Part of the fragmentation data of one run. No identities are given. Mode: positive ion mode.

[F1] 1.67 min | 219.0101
78.994 | 32; 79.021 | 39; 88.992 | 34; 95.011 | 55; 97.006 | 69; 99.004 | 113; 107.948 | 37; 108.000 | 52; 116.977 | 30; 122.986 | 48; 134.954 | 68; 136.902 | 55; 138.997 | 31; 140.996 | 174; 142.997 | 34; 143.983 | 257; 159.008 | 999; 163.976 | 36; 166.995 | 41; 186.926 | 40; 192.965 | 32

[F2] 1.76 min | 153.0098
78.996 | 139; 97.007 | 999; 101.015 | 99; 104.994 | 101; 106.992 | 32; 108.990 | 57; 109.012 | 57; 110.020 | 130; 118.017 | 112; 122.968 | 88; 123.008 | 105; 123.975 | 30; 136.983 | 34; 140.980 | 250; 141.018 | 269

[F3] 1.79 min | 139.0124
70.005 | 32; 74.973 | 42; 77.987 | 36; 78.997 | 248; 79.019 | 125; 92.981 | 85; 96.982 | 30; 97.007 | 999; 110.006 | 35; 120.980 | 62; 122.971 | 101; 123.977 | 40

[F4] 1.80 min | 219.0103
88.955 | 51; 97.000 | 38; 99.004 | 31; 107.961 | 44; 110.985 | 38; 122.984 | 58; 125.973 | 115; 127.008 | 33; 134.960 | 64; 138.998 | 47; 141.003 | 58; 142.001 | 46; 143.931 | 51; 143.959 | 46; 143.982 | 261; 151.972 | 36; 152.967 | 50; 155.969 | 41; 157.011 | 34; 158.953 | 153; 159.005 | 999; 168.949 | 57; 194.990 | 31; 201.002 | 157

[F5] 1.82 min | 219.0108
78.995 | 53; 79.021 | 40; 97.006 | 150; 99.002 | 93; 105.013 | 36; 107.973 | 58; 117.016 | 37; 120.985 | 40; 125.974 | 40; 137.045 | 34; 140.997 | 175; 142.975 | 33; 143.930 | 131; 143.983 | 436; 150.949 | 39; 158.956 | 166; 159.007 | 999; 167.002 | 35; 176.984 | 38; 194.999 | 85; 201.001 | 56; 219.008 | 136

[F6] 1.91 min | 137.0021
70.061 | 32; 77.988 | 183; 86.003 | 310; 86.992 | 810; 87.929 | 65; 87.990 | 119; 95.009 | 912; 95.091 | 43; 96.000 | 999; 97.002 | 73; 102.941 | 55; 104.014 | 377; 104.989 | 39; 105.005 | 95; 116.005 | 255; 125.011 | 57

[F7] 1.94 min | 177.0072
76.998 | 32; 78.990 | 43; 86.003 | 260; 86.996 | 135; 87.994 | 34; 95.009 | 999; 96.006 | 243; 96.999 | 130; 102.955 | 40; 104.014 | 619; 105.013 | 207; 107.002 | 31; 107.990 | 38; 108.994 | 100; 116.007 | 225; 117.003 | 231; 118.000 | 85; 125.011 | 152; 126.010 | 64; 146.007 | 75; 147.007 | 37; 174.989 | 59

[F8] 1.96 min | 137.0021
76.999 | 67; 77.060 | 35; 77.983 | 79; 80.006 | 43; 86.003 | 86; 86.992 | 459; 87.929 | 41; 95.009 | 999; 95.999 | 416; 97.001 | 93; 103.981 | 36; 104.014 | 210; 116.007 | 144; 118.939 | 37

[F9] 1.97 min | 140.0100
78.998 | 75; 80.990 | 101; 87.998 | 84; 88.990 | 81; 90.994 | 105; 94.973 | 113; 97.008 | 999; 98.028 | 68; 99.001 | 621; 108.970 | 220; 109.940 | 82; 117.011 | 77; 120.026 | 89; 120.946 | 42; 124.964 | 87; 125.951 | 111; 125.973 | 141; 130.969 | 74; 134.964 | 60

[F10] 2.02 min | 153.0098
78.996 | 546; 79.021 | 180; 87.955 | 46; 90.979 | 49; 92.007 | 36; 93.012 | 32; 94.972 | 37; 96.892 | 43; 97.008 | 999; 101.013 | 295; 104.992 | 95; 106.960 | 34; 108.988 | 136; 109.009 | 75; 110.017 | 58; 114.002 | 42; 118.015 | 133; 119.975 | 40; 122.968 | 35; 123.008 | 266; 123.977 | 55; 125.994 | 32; 132.013 | 85; 138.998 | 103; 140.980 | 304; 141.016 | 283; 141.988 | 102; 143.009 | 31

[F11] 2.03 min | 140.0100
69.994 | 164; 78.996 | 375; 80.993 | 65; 87.950 | 92; 88.993 | 103; 97.008 | 999; 99.005 | 800; 101.991 | 58; 117.016 | 139; 119.016 | 191; 122.988 | 44; 123.979 | 125; 124.076 | 77; 124.965 | 158; 125.972 | 78; 126.903 | 60

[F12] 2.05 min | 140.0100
76.965 | 185; 78.997 | 659; 80.014 | 134; 81.004 | 280; 85.981 | 148; 86.994 | 203; 88.992 | 318; 95.007 | 209; 97.007 | 805; 99.004 | 999; 104.958 | 346; 106.956 | 267; 109.983 | 219; 110.009 | 350; 115.023 | 226; 117.012 | 146; 122.018 | 185; 122.968 | 252; 124.964 | 91; 125.972 | 355; 127.988 | 114

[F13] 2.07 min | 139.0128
78.958 | 40; 78.995 | 388; 79.022 | 61; 79.986 | 42; 86.989 | 47; 87.004 | 41; 87.022 | 64; 88.009 | 57; 88.992 | 92; 97.008 | 999; 98.003 | 128; 104.012 | 99; 104.961 | 31; 108.988 | 73; 109.011 | 88; 115.022 | 30; 117.004 | 37; 118.013 | 99; 120.939 | 39; 120.993 | 97; 122.969 | 48; 125.956 | 32; 125.972 | 50; 127.952 | 32

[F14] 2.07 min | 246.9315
90.904 | 254; 99.002 | 65; 108.913 | 97; 113.025 | 40; 117.918 | 48; 123.003 | 58; 125.002 | 313; 126.924 | 48; 134.980 | 41; 140.977 | 51; 140.997 | 142; 142.983 | 59; 143.011 | 538; 143.983 | 435; 144.082 | 44; 153.894 | 362; 157.009 | 75; 159.006 | 999; 168.918 | 499; 168.991 | 310; 171.903 | 809; 171.975 | 44; 185.004 | 72; 186.929 | 723; 187.001 | 828; 187.931 | 42; 189.914 | 204; 204.933 | 64

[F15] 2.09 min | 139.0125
77.990 | 37; 78.996 | 245; 79.021 | 94; 79.983 | 35; 88.989 | 158; 90.979 | 56; 91.995 | 31; 92.988 | 61; 95.013 | 54; 95.999 | 38; 97.007 | 999; 97.990 | 68; 99.002 | 183; 101.997 | 30; 108.990 | 36; 109.013 | 88; 115.023 | 34; 118.002 | 39; 118.018 | 49; 120.986 | 44; 122.970 | 88; 123.977 | 49; 132.964 | 41

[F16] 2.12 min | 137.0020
76.997 | 90; 77.987 | 252; 86.003 | 101; 86.993 | 662; 87.924 | 32; 88.990 | 32; 95.010 | 999; 95.998 | 756; 97.001 | 92; 102.953 | 49; 103.970 | 32; 104.015 | 445; 105.002 | 63; 108.012 | 60; 116.006 | 56; 120.963 | 35; 125.011 | 58

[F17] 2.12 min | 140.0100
78.996 | 112; 80.020 | 140; 80.990 | 227; 82.029 | 125; 84.006 | 146; 86.995 | 181; 90.970 | 99; 95.014 | 299; 97.007 | 906; 99.001 | 999; 101.993 | 714; 105.019 | 163; 109.013 | 162; 110.987 | 123; 123.980 | 101; 124.967 | 519; 125.971 | 135; 126.938 | 74

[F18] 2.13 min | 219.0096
97.005 | 97; 99.011 | 33; 125.970 | 78; 134.923 | 43; 140.994 | 68; 143.926 | 68; 143.982 | 298; 157.015 | 47; 158.954 | 129; 159.007 | 999; 160.040 | 33; 161.007 | 41; 174.986 | 33; 200.998 | 53

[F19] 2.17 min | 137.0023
71.944 | 32; 77.987 | 106; 80.014 | 46; 86.004 | 170; 86.993 | 661; 87.931 | 44; 88.000 | 44; 92.986 | 30; 95.009 | 999; 95.110 | 35; 95.998 | 885; 97.005 | 31; 102.953 | 85; 104.015 | 670; 107.993 | 36; 109.007 | 40; 109.987 | 37; 116.007 | 196; 116.997 | 61; 125.011 | 43

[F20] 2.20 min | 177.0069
76.998 | 50; 77.989 | 60; 78.991 | 37; 86.003 | 362; 86.995 | 155; 87.999 | 72; 91.055 | 34; 95.009 | 999; 96.005 | 322; 97.003 | 87; 102.952 | 30; 104.013 | 711; 105.012 | 139; 108.002 | 35; 108.996 | 169; 116.006 | 317; 117.004 | 206; 118.001 | 129; 118.999 | 51; 125.009 | 100; 126.009 | 57; 146.008 | 111; 147.006 | 112

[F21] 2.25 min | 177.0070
77.987 | 31; 86.003 | 210; 87.002 | 97; 87.999 | 58; 91.051 | 43; 95.009 | 999; 96.006 | 257; 97.003 | 87; 104.015 | 497; 105.014 | 76; 106.999 | 39; 108.995 | 57; 116.006 | 171; 117.004 | 180; 118.000 | 80; 118.996 | 48; 125.010 | 139; 126.009 | 59; 138.000 | 42; 147.007 | 63

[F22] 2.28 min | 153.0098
74.930 | 37; 78.997 | 305; 79.022 | 78; 88.991 | 155; 90.948 | 75; 90.979 | 51; 95.031 | 34; 97.007 | 999; 104.992 | 31; 107.984 | 37; 108.990 | 68; 109.012 | 40; 110.019 | 177; 114.000 | 34; 118.018 | 109; 122.964 | 30; 123.008 | 138; 126.999 | 60; 132.013 | 33; 139.003 | 52; 140.979 | 178; 141.015 | 275; 141.990 | 55

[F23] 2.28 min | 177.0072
76.999 | 120; 77.988 | 54; 79.023 | 47; 86.003 | 378; 86.993 | 88; 88.000 | 113; 91.054 | 43; 95.009 | 999; 96.005 | 409; 97.004 | 93; 104.014 | 502; 105.013 | 163; 106.011 | 30; 107.998 | 42; 109.990 | 37; 116.005 | 278; 117.003 | 156; 118.001 | 137; 125.010 | 156; 126.008 | 95; 146.008 | 40; 147.004 | 66

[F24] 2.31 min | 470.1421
71.050 | 66; 89.055 | 84; 95.086 | 211; 105.069 | 64; 111.079 | 63; 119.067 | 67; 119.084 | 116; 131.070 | 154; 133.102 | 165; 134.102 | 63; 147.115 | 91; 149.024 | 82; 159.118 | 72; 161.097 | 67; 173.133 | 141; 175.148 | 393; 184.040 | 69; 189.165 | 129; 193.010 | 191; 199.151 | 120; 216.063 | 524; 217.065 | 133; 217.158 | 383; 218.166 | 109; 279.083 | 144; 393.229 | 76; 438.116 | 323; 470.144 | 999

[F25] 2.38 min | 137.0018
71.005 | 38; 76.998 | 77; 77.987 | 151; 86.004 | 290; 86.991 | 494; 87.991 | 63; 89.999 | 36; 95.009 | 999; 95.999 | 762; 97.000 | 57; 104.014 | 450; 105.003 | 103; 108.010 | 75; 116.008 | 245; 120.959 | 39; 125.011 | 65

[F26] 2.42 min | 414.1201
79.021 | 184; 105.033 | 269; 106.063 | 241; 125.019 | 180; 134.062 | 173; 146.034 | 201; 146.060 | 233; 153.018 | 999; 154.028 | 190; 155.033 | 296; 155.977 | 161; 158.054 | 160; 163.991 | 213; 169.029 | 165; 180.966 | 228; 186.061 | 210; 197.039 | 177; 197.967 | 466; 204.067 | 220; 215.984 | 319; 221.080 | 190; 223.090 | 165; 232.071 | 146; 242.044 | 241; 257.983 | 151; 270.095 | 169; 277.028 | 236; 298.069 | 236

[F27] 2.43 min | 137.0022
76.993 | 71; 77.988 | 281; 86.002 | 250; 86.055 | 38; 86.993 | 977; 88.000 | 81; 95.009 | 999; 95.999 | 778; 99.005 | 87; 103.925 | 39; 104.014 | 542; 116.006 | 223; 116.106 | 52; 120.973 | 30; 125.011 | 40

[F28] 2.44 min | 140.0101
77.984 | 198; 78.998 | 734; 80.991 | 146; 88.991 | 401; 90.992 | 204; 97.009 | 999; 99.002 | 995; 101.000 | 320; 104.012 | 231; 107.026 | 123; 109.006 | 244; 117.015 | 154; 122.987 | 298; 124.965 | 466; 124.991 | 170; 126.965 | 184; 127.950 | 139

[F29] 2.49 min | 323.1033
105.031 | 51; 121.028 | 201; 122.031 | 56; 135.045 | 100; 159.006 | 56; 159.048 | 38; 169.912 | 34; 182.982 | 45; 184.969 | 32; 186.044 | 242; 186.924 | 38; 187.050 | 102; 188.035 | 51; 189.048 | 32; 211.050 | 34; 215.046 | 999; 216.049 | 49; 219.054 | 40; 223.058 | 37; 229.062 | 324; 263.031 | 33; 323.103 | 53

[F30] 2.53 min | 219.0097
79.019 | 45; 81.070 | 45; 97.008 | 105; 100.943 | 44; 105.070 | 38; 110.982 | 39; 120.958 | 42; 122.987 | 40; 125.974 | 60; 130.073 | 35; 133.076 | 37; 136.945 | 41; 140.998 | 159; 142.074 | 44; 142.974 | 51; 143.927 | 90; 143.983 | 608; 145.974 | 35; 146.916 | 36; 147.052 | 36; 152.966 | 57; 157.014 | 50; 158.952 | 144; 159.007 | 999; 160.850 | 38; 175.130 | 47; 201.168 | 44; 219.011 | 85

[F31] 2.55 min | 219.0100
92.058 | 57; 104.068 | 36; 119.000 | 32; 120.992 | 37; 125.971 | 103; 134.958 | 47; 135.028 | 38; 140.972 | 38; 143.931 | 59; 143.983 | 321; 157.010 | 52; 158.955 | 105; 159.007 | 999; 160.012 | 65; 162.951 | 33; 168.962 | 35; 192.957 | 38

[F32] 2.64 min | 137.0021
74.974 | 40; 76.997 | 114; 77.987 | 247; 78.013 | 47; 79.022 | 62; 86.003 | 241; 86.071 | 32; 86.992 | 718; 87.992 | 114; 95.008 | 999; 95.089 | 42; 95.999 | 600; 97.002 | 125; 99.003 | 56; 100.002 | 40; 104.014 | 476; 105.004 | 85; 116.005 | 68; 125.009 | 103

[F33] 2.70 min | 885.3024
216.064 | 185; 261.075 | 35; 263.089 | 31; 279.084 | 99; 370.090 | 40; 422.123 | 118; 454.149 | 999; 455.152 | 176

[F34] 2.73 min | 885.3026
216.063 | 250; 217.067 | 33; 261.076 | 35; 279.085 | 128; 370.090 | 57; 422.122 | 125; 454.149 | 999; 455.153 | 211

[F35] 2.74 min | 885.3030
216.062 | 258; 217.065 | 32; 261.077 | 62; 279.085 | 122; 370.088 | 52; 422.122 | 180; 454.148 | 999; 455.151 | 201

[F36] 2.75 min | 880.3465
96.007 | 48; 97.028 | 41; 105.033 | 622; 131.052 | 42; 155.033 | 303; 175.032 | 51; 194.045 | 232; 213.093 | 52; 216.066 | 99; 229.118 | 56; 241.039 | 82; 242.163 | 52; 271.083 | 44; 272.096 | 142; 273.076 | 217; 279.085 | 86; 288.086 | 46; 298.044 | 45; 298.068 | 52; 316.084 | 999; 317.091 | 99; 334.092 | 49; 348.105 | 81; 378.034 | 53; 401.147 | 41; 415.114 | 55; 454.148 | 352; 472.171 | 55

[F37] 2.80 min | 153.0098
74.931 | 247; 74.982 | 121; 78.996 | 357; 79.020 | 58; 88.962 | 110; 88.992 | 325; 90.947 | 98; 90.979 | 232; 91.057 | 101; 97.007 | 999; 101.015 | 235; 102.978 | 50; 104.996 | 193; 107.048 | 58; 107.914 | 65; 108.990 | 236; 109.009 | 91; 118.021 | 280; 120.026 | 99; 122.970 | 90; 123.011 | 360; 123.972 | 63; 124.988 | 95; 137.922 | 92; 140.003 | 104; 140.979 | 319; 141.019 | 569; 141.988 | 255

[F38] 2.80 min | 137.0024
71.006 | 44; 74.010 | 40; 76.999 | 169; 77.986 | 296; 78.993 | 58; 81.892 | 32; 86.004 | 387; 86.992 | 463; 87.927 | 50; 87.994 | 69; 88.929 | 49; 89.996 | 37; 90.948 | 50; 91.931 | 44; 95.008 | 999; 95.998 | 494; 99.001 | 97; 100.004 | 31; 101.900 | 34; 104.014 | 574; 105.011 | 79; 107.000 | 48; 108.012 | 138; 110.997 | 35; 116.003 | 202; 116.993 | 31; 120.958 | 42; 125.011 | 72

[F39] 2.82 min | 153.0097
78.996 | 283; 79.017 | 200; 87.909 | 54; 88.958 | 70; 88.990 | 163; 90.945 | 52; 90.978 | 123; 91.054 | 54; 96.869 | 64; 97.008 | 999; 101.004 | 106; 101.019 | 188; 108.953 | 125; 109.011 | 210; 110.019 | 150; 111.025 | 102; 114.993 | 82; 118.017 | 189; 119.013 | 86; 120.991 | 122; 122.968 | 56; 123.008 | 90; 123.993 | 85; 132.013 | 164; 138.996 | 108; 140.979 | 269; 141.014 | 114; 141.990 | 133

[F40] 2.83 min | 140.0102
74.012 | 313; 78.981 | 246; 78.996 | 369; 80.021 | 154; 80.992 | 399; 90.989 | 258; 97.008 | 999; 98.978 | 149; 99.005 | 599; 101.987 | 236; 102.995 | 308; 104.969 | 200; 109.977 | 157; 110.012 | 534; 110.132 | 326; 110.984 | 180; 120.988 | 215; 124.968 | 199; 124.998 | 246; 127.974 | 384; 131.995 | 210; 134.065 | 160

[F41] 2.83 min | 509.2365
94.027 | 25; 105.032 | 57; 119.084 | 24; 121.102 | 21; 139.044 | 34; 145.099 | 27; 146.106 | 19; 155.035 | 34; 171.989 | 23; 172.069 | 19; 173.134 | 19; 175.073 | 19; 181.040 | 17; 199.056 | 391; 218.125 | 23; 273.147 | 494; 274.151 | 101; 277.131 | 24; 291.158 | 17; 314.136 | 18; 391.174 | 16; 405.074 | 23; 432.156 | 17; 449.219 | 343; 450.227 | 74; 451.191 | 28; 491.250 | 21; 509.238 | 999

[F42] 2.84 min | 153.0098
78.996 | 252; 79.020 | 133; 82.936 | 152; 88.944 | 61; 88.964 | 66; 88.990 | 77; 90.974 | 63; 97.007 | 999; 99.002 | 88; 101.014 | 293; 101.128 | 161; 102.980 | 65; 106.976 | 96; 108.991 | 315; 109.012 | 260; 117.915 | 59; 118.017 | 156; 119.016 | 95; 120.992 | 69; 123.154 | 131; 123.974 | 63; 132.012 | 79; 140.982 | 305; 141.016 | 146; 141.986 | 139; 143.019 | 54; 143.967 | 84; 150.954 | 68

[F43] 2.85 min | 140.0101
78.999 | 627; 79.024 | 192; 79.101 | 98; 80.997 | 183; 90.989 | 116; 94.976 | 114; 97.008 | 999; 99.003 | 753; 108.974 | 205; 109.975 | 104; 110.013 | 145; 119.013 | 222; 124.964 | 75; 125.003 | 80; 125.972 | 160

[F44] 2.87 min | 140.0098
78.996 | 350; 79.014 | 95; 80.994 | 171; 86.994 | 162; 88.992 | 439; 90.970 | 104; 91.918 | 171; 95.009 | 281; 96.989 | 115; 97.008 | 431; 97.133 | 66; 98.012 | 193; 99.003 | 999; 110.004 | 214; 110.985 | 107; 118.992 | 195; 124.952 | 160; 124.997 | 267; 125.976 | 106; 127.953 | 218; 137.950 | 116

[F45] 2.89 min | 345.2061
79.020 | 270; 81.033 | 222; 81.071 | 251; 95.050 | 999; 97.060 | 300; 105.069 | 359; 107.087 | 295; 109.064 | 326; 119.085 | 417; 123.044 | 834; 129.063 | 228; 131.084 | 550; 141.054 | 308; 143.086 | 332; 145.101 | 766; 146.109 | 270; 147.115 | 277; 155.085 | 341; 171.084 | 233; 171.117 | 392; 179.087 | 223; 187.149 | 575; 188.153 | 274; 201.095 | 237; 221.115 | 589; 231.137 | 254; 271.133 | 222; 327.199 | 462

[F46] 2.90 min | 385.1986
154.987 | 32; 170.936 | 22; 188.965 | 26; 245.151 | 701; 246.150 | 73; 385.201 | 999

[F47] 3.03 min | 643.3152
79.020 | 346; 85.024 | 53; 85.063 | 58; 87.044 | 210; 111.045 | 53; 119.083 | 112; 129.056 | 108; 137.094 | 44; 143.072 | 60; 145.102 | 47; 157.102 | 53; 161.094 | 44; 173.096 | 64; 187.112 | 47; 189.128 | 38; 229.126 | 41; 233.118 | 46; 259.145 | 35; 267.176 | 43; 323.200 | 76; 333.183 | 55; 341.216 | 33; 351.195 | 282; 369.206 | 999; 370.212 | 229; 371.209 | 34; 387.217 | 454; 388.225 | 66

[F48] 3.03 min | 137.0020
71.007 | 38; 76.998 | 33; 77.987 | 261; 78.011 | 42; 85.977 | 45; 86.003 | 279; 86.992 | 663; 87.055 | 32; 87.930 | 94; 91.897 | 33; 95.009 | 999; 95.999 | 585; 97.004 | 150; 102.952 | 40; 104.014 | 476; 109.987 | 47; 116.006 | 144; 118.000 | 43; 118.993 | 34; 120.964 | 54

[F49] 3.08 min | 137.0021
73.973 | 30; 76.998 | 46; 77.989 | 161; 78.992 | 46; 86.003 | 288; 86.993 | 807; 88.001 | 75; 95.009 | 999; 95.999 | 715; 96.998 | 102; 104.014 | 317; 106.006 | 30; 116.005 | 121; 125.011 | 65

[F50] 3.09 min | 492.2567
79.021 | 34; 93.071 | 33; 119.085 | 63; 121.101 | 35; 144.083 | 34; 149.097 | 52; 181.046 | 69; 199.057 | 758; 200.060 | 143; 212.117 | 37; 213.124 | 59; 217.160 | 84; 218.078 | 36; 225.086 | 37; 240.108 | 66; 242.152 | 62; 255.136 | 999; 256.141 | 836; 257.145 | 81; 273.149 | 85; 274.153 | 114; 274.181 | 322; 288.159 | 175; 320.185 | 385; 321.190 | 55; 431.206 | 329; 432.210 | 681; 433.208 | 96

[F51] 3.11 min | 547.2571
79.020 | 630; 89.059 | 217; 93.069 | 76; 95.085 | 106; 99.043 | 65; 107.085 | 74; 119.085 | 999; 120.089 | 96; 121.100 | 406; 131.072 | 240; 133.102 | 69; 145.102 | 75; 147.080 | 282; 147.115 | 87; 159.066 | 601; 163.113 | 130; 173.131 | 84; 175.113 | 80; 187.148 | 88; 190.135 | 87; 191.143 | 649; 192.151 | 102; 205.159 | 63; 215.144 | 376; 233.152 | 380; 234.157 | 98; 409.224 | 438; 410.232 | 89

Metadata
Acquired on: Maxis II HD Bruker q-TOF
Study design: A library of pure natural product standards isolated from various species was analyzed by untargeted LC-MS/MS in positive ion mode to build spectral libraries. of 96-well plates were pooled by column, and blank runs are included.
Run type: standard
Project: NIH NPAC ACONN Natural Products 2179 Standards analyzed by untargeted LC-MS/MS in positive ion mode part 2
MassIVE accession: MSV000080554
